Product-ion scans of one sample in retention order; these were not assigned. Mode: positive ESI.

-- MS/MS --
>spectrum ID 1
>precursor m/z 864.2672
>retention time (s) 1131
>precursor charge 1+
#ProductMz	norm. int.
149.0449	16.0
223.0643	12.6
225.0440	9.3
237.0797	65.8
281.0525	35.9
285.0093	34.2
299.0620	28.6
341.0191	43.6
355.0710	100.0
359.0292	39.8

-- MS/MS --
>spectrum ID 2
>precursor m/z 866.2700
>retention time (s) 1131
#ProductMz	norm. int.
355.0248	22.1
356.0473	16.9
357.0536	20.6
445.1299	7.2
447.1528	9.4
505.1922	8.8
815.1989	7.6
816.2527	17.1
817.1893	100.0
831.2278	23.5

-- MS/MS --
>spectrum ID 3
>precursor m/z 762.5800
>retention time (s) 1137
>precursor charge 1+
#ProductMz	norm. int.
125.0001	4.3
184.0737	100.0
185.0773	44.8
186.0780	44.8
187.0816	9.9

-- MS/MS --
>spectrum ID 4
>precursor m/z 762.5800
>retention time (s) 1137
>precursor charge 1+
#ProductMz	norm. int.
184.0142	100.0
185.0347	44.2
186.0497	47.7
187.0584	9.7

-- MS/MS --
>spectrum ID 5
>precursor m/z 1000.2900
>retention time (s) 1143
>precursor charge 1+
#ProductMz	norm. int.
355.1492	19.7
357.0974	8.1
429.0722	28.6
430.3208	14.8
431.1301	16.0
503.2719	13.6
504.1699	10.1
505.2025	13.7
963.7470	10.7
965.2136	100.0

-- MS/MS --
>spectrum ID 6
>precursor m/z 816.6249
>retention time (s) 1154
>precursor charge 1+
#ProductMz	norm. int.
184.0213	100.0
502.3445	16.1
503.3435	9.0
504.4413	23.1
505.3857	12.8
550.3422	13.7
674.8361	45.6
675.5785	50.5
757.5167	15.4
758.5671	20.7

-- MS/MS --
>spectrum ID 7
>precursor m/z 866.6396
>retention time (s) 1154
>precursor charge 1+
#ProductMz	norm. int.
502.3494	29.7
504.4207	18.3
584.3921	11.1
781.6361	30.8
806.6417	60.6
807.6260	12.1
808.6723	100.0

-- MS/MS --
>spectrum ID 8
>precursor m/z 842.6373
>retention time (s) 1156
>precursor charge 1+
#ProductMz	norm. int.
146.9821	37.0
184.0737	50.2
637.5215	19.2
659.5025	100.0
783.4924	12.6

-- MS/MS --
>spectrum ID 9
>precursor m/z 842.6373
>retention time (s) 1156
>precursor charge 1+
#ProductMz	norm. int.
659.5925	12.1
783.5692	100.0
784.7514	37.9
842.6481	4.7

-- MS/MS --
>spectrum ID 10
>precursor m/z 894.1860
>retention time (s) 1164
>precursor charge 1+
#ProductMz	norm. int.
147.0659	14.9
149.0452	69.6
221.0849	37.9
281.0512	14.6
299.0620	15.8
400.9847	15.3
460.9521	32.0
534.9719	44.1
594.9388	62.2
668.9575	100.0

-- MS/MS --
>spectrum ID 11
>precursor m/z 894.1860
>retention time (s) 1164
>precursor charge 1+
#ProductMz	norm. int.
757.1620	6.9
845.1630	27.9
859.1260	100.0
861.1084	16.6
875.9002	5.1
877.1346	69.1

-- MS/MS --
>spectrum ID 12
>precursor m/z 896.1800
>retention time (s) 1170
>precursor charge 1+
#ProductMz	norm. int.
773.2536	9.2
787.3100	4.1
788.3686	6.6
789.1837	33.3
847.2360	11.6
860.5579	5.7
861.2513	23.0
863.2749	5.9
878.5336	32.0
879.2737	100.0

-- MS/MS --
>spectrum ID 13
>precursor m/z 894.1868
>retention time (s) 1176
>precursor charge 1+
#ProductMz	norm. int.
771.0639	12.8
787.1128	41.4
845.0785	7.6
859.1945	4.5
875.9807	11.5
877.0645	100.0
877.8667	5.2

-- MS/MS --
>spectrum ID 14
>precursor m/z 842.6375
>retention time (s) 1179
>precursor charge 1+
#ProductMz	norm. int.
184.0958	10.4
782.3699	7.9
783.5750	51.0
784.6313	100.0

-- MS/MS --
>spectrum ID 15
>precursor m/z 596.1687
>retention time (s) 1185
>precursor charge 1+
#ProductMz	norm. int.
149.0452	15.2
221.0849	30.1
239.0954	10.2
266.9995	9.5
281.0516	17.9
285.0101	23.2
299.0624	14.8
355.0707	100.0
400.9854	14.7
415.0374	10.3

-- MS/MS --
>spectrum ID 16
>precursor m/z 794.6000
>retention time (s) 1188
#ProductMz	norm. int.
184.0697	100.0
185.0111	15.3
527.3149	6.4
735.5168	19.1

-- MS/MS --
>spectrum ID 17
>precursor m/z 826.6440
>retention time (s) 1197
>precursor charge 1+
#ProductMz	norm. int.
146.9818	10.1
170.1216	7.0
184.0738	100.0
185.0775	13.6
260.7783	6.4
326.1906	5.9
349.7163	6.6
350.1573	7.1
464.3524	6.1
656.4613	7.8

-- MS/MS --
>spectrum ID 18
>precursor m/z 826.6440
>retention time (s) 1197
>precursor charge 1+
#ProductMz	norm. int.
184.0987	9.3
279.1293	9.9
464.5144	15.1
685.8739	10.0
766.7855	13.3
767.6121	100.0
768.7053	50.7
794.7358	11.7
808.9130	9.1
809.5634	9.0

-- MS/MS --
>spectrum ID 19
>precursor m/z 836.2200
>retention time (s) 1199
#ProductMz	norm. int.
184.0727	100.0
185.1571	8.4
776.7230	14.1
777.7168	6.7
819.1925	81.9

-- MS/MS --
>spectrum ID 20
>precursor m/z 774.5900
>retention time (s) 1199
#ProductMz	norm. int.
184.0753	100.0
185.0486	21.8
186.0397	6.2
385.2769	5.6
390.2775	18.7
650.5721	6.3

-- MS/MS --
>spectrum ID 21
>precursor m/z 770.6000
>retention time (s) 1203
#ProductMz	norm. int.
184.0629	100.0
185.0569	19.4
186.0448	4.2

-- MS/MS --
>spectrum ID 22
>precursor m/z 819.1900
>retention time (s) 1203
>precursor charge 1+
#ProductMz	norm. int.
146.9823	12.9
184.0738	100.0
613.5493	5.2
634.5226	4.3
635.5312	14.2
759.5214	19.9

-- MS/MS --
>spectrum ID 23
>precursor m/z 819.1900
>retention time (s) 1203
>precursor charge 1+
#ProductMz	norm. int.
184.0119	13.2
713.1652	8.9
729.2131	5.3
758.5914	12.6
759.6082	100.0
760.5930	20.0
787.1344	4.7

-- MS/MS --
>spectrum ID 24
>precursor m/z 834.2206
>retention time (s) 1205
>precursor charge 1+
#ProductMz	norm. int.
146.9821	83.2
147.9855	5.3
184.0737	87.2
628.5400	31.6
629.5405	4.2
649.5140	11.2
650.5214	100.0
651.5258	14.4
774.5145	14.9

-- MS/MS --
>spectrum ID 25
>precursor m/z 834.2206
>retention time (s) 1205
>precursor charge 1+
#ProductMz	norm. int.
184.0638	8.8
650.5641	11.3
773.5841	10.0
774.5779	100.0
775.5474	31.2
817.1733	4.4

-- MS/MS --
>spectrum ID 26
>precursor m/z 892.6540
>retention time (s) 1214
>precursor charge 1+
#ProductMz	norm. int.
490.3467	4.1
760.5967	17.0
761.6013	100.0
832.4828	4.1
833.6671	9.3
834.6206	91.0
874.6387	5.1
892.6592	14.4

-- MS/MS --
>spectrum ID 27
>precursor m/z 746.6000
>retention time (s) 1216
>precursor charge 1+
#ProductMz	norm. int.
184.0670	100.0
185.0554	23.7
186.0610	7.3
386.2518	7.1
605.5367	13.7
623.5390	8.7
703.4914	91.1

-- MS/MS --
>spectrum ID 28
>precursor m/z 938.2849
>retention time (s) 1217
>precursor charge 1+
#ProductMz	norm. int.
149.0450	14.8
223.0640	14.1
237.0796	68.3
266.9996	16.5
281.0517	29.0
285.0100	40.6
299.0625	27.8
341.0182	45.3
355.0706	100.0
359.0291	44.0

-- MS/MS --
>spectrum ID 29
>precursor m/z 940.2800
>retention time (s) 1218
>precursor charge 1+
#ProductMz	norm. int.
355.0682	16.8
356.0323	8.8
357.0923	12.0
371.0027	4.7
429.0600	30.3
430.0660	20.2
431.0767	25.4
445.1174	5.5
891.0651	100.0
905.3051	19.8

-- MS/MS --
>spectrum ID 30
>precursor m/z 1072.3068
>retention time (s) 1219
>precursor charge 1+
#ProductMz	norm. int.
355.0195	57.3
356.0864	30.4
371.0851	18.2
429.1367	35.8
430.1427	23.8
445.1416	14.4
503.1105	28.2
504.1063	23.7
1037.5717	47.8
1038.3406	100.0

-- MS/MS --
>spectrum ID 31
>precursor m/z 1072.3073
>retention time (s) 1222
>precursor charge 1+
#ProductMz	norm. int.
281.0368	14.6
341.0617	9.5
355.0524	61.7
371.0610	19.4
429.1449	42.3
445.1114	15.4
503.2072	35.5
577.2167	15.4
1036.0875	16.9
1037.1595	100.0

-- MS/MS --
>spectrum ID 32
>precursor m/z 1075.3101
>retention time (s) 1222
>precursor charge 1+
#ProductMz	norm. int.
355.1099	19.0
356.1492	23.8
357.1233	12.7
429.0997	17.1
431.0839	16.0
504.1837	15.4
505.2156	11.0
1038.8403	19.2
1039.7751	26.4
1040.4393	100.0

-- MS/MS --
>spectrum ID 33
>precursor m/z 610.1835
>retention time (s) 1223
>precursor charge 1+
#ProductMz	norm. int.
149.0452	13.9
221.0849	30.0
239.0954	10.6
266.9997	9.1
281.0516	18.2
285.0102	22.5
299.0624	15.3
355.0708	100.0
400.9857	14.1
415.0376	10.9

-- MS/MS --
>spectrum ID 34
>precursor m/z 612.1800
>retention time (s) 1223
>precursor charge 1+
#ProductMz	norm. int.
149.0451	37.5
221.0849	49.7
281.0515	24.3
285.0100	40.3
287.0072	27.7
299.0622	21.4
355.0708	69.6
356.0714	50.3
357.0685	100.0
402.9836	24.3

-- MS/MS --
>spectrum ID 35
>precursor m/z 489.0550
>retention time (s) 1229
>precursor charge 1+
#ProductMz	norm. int.
147.0658	6.8
149.0451	21.0
400.9853	100.0
418.9965	34.2

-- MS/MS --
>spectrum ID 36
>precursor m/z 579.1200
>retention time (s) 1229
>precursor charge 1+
#ProductMz	norm. int.
221.1222	44.5
223.1243	37.3
281.1758	33.2
283.1330	45.3
355.1379	89.3
356.2921	32.5
357.1347	100.0
415.1229	31.7
417.0742	66.7
491.1348	50.4

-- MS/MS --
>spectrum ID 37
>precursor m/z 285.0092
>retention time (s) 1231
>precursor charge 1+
#ProductMz	norm. int.
122.9447	7.5
153.1950	15.5
213.0196	7.4
223.2277	9.2
228.2601	5.3
243.2909	10.5
267.1781	17.0
268.9772	100.0

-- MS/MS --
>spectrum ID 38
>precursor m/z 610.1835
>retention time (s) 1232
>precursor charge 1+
#ProductMz	norm. int.
149.0452	13.8
221.0848	28.9
239.0954	10.4
266.9997	8.2
281.0515	17.3
285.0100	22.0
299.0622	14.6
355.0707	100.0
400.9856	13.6
415.0375	9.9

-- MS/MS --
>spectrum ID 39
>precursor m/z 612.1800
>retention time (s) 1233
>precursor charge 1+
#ProductMz	norm. int.
149.0452	21.9
221.0848	37.7
281.0516	17.7
285.0102	22.4
287.0070	15.4
355.0708	61.8
356.0714	40.6
357.0685	100.0
402.9835	18.0
417.0358	14.4

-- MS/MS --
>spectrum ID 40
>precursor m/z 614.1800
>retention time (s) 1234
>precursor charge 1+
#ProductMz	norm. int.
149.0453	18.3
221.0849	23.0
223.0814	26.6
283.0491	17.2
287.0070	23.5
355.0708	19.9
356.0716	27.8
357.0685	100.0
358.0686	44.1
359.0665	63.6

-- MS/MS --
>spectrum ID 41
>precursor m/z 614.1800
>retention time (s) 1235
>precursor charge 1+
#ProductMz	norm. int.
283.0106	4.3
355.1160	22.2
356.1141	26.3
357.0812	100.0
358.0914	46.0
359.0511	63.5
373.1583	5.8
581.1107	13.2
597.2568	6.2

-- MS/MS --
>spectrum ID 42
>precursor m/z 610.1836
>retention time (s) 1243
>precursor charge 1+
#ProductMz	norm. int.
149.0451	19.0
221.0848	34.9
239.0953	12.4
266.9995	12.4
281.0515	20.1
285.0100	28.9
299.0623	18.4
355.0707	100.0
400.9854	15.8
415.0374	10.0

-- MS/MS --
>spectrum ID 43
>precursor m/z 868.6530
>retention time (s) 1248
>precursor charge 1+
#ProductMz	norm. int.
502.3494	29.6
504.5136	4.1
506.3766	10.3
584.3312	6.3
808.6827	38.0
809.7427	23.7
810.7554	100.0

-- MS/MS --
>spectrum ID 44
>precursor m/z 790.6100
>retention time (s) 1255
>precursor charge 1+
#ProductMz	norm. int.
184.0737	100.0
185.0773	39.5
186.0780	39.0
187.0815	7.2

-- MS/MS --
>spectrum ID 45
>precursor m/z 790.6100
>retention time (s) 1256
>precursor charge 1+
#ProductMz	norm. int.
184.0492	100.0
185.0226	40.8
186.0299	34.9
187.0302	8.1

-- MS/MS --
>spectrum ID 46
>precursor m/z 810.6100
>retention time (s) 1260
#ProductMz	norm. int.
146.9822	17.8
184.0738	100.0
185.0774	4.3
604.5400	7.4
626.5222	22.0
627.5254	7.5
750.5151	11.6
751.5180	5.0

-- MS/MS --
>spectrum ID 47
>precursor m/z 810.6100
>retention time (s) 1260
#ProductMz	norm. int.
184.1068	13.4
626.5999	12.7
750.0035	18.9
750.6316	100.0
751.4914	24.9

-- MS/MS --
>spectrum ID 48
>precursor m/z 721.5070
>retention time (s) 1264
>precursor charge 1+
#ProductMz	norm. int.
184.0924	100.0
185.1402	14.4
280.3019	9.7
575.0902	6.1
575.6961	6.9
597.6867	20.0
598.6309	11.1
663.6669	24.1
703.6359	12.1
704.5960	8.1

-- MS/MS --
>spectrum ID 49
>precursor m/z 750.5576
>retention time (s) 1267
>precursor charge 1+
#ProductMz	norm. int.
146.9820	16.5
184.0737	100.0
185.0772	24.4
186.0779	9.4
387.2904	8.4
604.5385	5.5
626.5219	7.7

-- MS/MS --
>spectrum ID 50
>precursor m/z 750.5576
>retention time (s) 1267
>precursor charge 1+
#ProductMz	norm. int.
184.0950	74.0
185.0876	14.1
364.2934	22.2
387.3147	7.9
390.3096	16.5
392.3163	14.2
625.5834	100.0
626.6033	80.2
663.5267	13.6
732.6052	10.8

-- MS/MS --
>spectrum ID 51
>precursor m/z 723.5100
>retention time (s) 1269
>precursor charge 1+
#ProductMz	norm. int.
184.1291	9.8
186.1600	6.6
598.6396	21.3
599.5840	40.6
625.6414	17.0
663.6305	51.8
664.5755	100.0
705.5399	27.1
706.6118	22.0
714.6153	5.5

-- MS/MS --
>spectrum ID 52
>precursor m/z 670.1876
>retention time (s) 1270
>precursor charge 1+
#ProductMz	norm. int.
149.0453	30.3
221.0851	42.2
225.0437	29.1
281.0519	17.3
285.0104	19.6
341.0189	100.0
355.0711	66.0
359.0294	87.9
400.9858	16.6
429.0898	36.7

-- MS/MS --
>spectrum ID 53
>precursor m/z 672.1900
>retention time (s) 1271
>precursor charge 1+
#ProductMz	norm. int.
149.0452	59.9
221.0849	71.4
341.0185	100.0
342.0189	55.9
343.0167	99.6
355.0709	65.0
357.0688	71.9
359.0292	87.8
361.0269	93.8
431.0884	53.1

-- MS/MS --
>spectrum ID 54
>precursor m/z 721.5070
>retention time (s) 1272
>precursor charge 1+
#ProductMz	norm. int.
184.0736	100.0
185.0773	28.8
186.0778	18.4

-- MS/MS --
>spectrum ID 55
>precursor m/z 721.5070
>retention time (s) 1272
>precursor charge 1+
#ProductMz	norm. int.
184.1511	100.0
185.1153	38.2
186.1085	13.3
480.3668	9.6
481.4796	5.4
482.3514	4.2
597.6725	5.2
633.4366	4.4
701.0316	6.0
721.5107	41.5

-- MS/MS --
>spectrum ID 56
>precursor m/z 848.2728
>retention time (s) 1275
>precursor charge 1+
#ProductMz	norm. int.
149.0452	11.7
184.0737	100.0
266.9998	15.1
281.0514	28.4
285.0103	36.5
299.0621	23.0
341.0188	31.2
355.0707	88.0
359.0290	31.5
665.5486	23.2

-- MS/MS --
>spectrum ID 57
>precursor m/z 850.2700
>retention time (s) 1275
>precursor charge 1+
#ProductMz	norm. int.
149.0448	18.3
162.9561	29.8
184.0737	100.0
281.0524	26.0
285.0096	33.8
341.0190	22.0
355.0711	82.2
356.0721	35.8
357.0680	46.0
359.0292	25.1

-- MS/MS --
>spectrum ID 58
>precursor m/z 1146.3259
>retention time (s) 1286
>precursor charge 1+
#ProductMz	norm. int.
281.0592	9.9
355.1249	21.9
356.1612	17.8
371.0364	17.7
429.0790	46.0
430.1099	17.7
503.1611	16.1
504.0933	12.1
1111.4507	46.8
1112.4224	100.0

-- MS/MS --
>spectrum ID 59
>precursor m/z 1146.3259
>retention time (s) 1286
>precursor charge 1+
#ProductMz	norm. int.
281.0759	5.6
340.9969	8.3
355.1380	27.7
371.2095	7.1
429.0808	31.4
503.1262	11.7
577.3298	6.8
1094.9974	6.0
1109.8419	23.9
1111.2168	100.0

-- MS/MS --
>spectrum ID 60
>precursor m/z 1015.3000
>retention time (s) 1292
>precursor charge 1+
#ProductMz	norm. int.
429.1481	18.4
430.0801	21.1
431.1948	16.3
432.2195	20.0
504.0957	15.8
505.2224	22.8
506.1234	18.3
965.3816	27.3
966.3511	100.0
980.5085	20.0

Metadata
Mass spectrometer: LTQ Velos ETD
Sample: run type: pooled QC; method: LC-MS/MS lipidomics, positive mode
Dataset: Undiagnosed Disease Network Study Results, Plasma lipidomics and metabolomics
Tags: metabolomics, lipidomics, rare disease, undiagnosed diseases, plasma
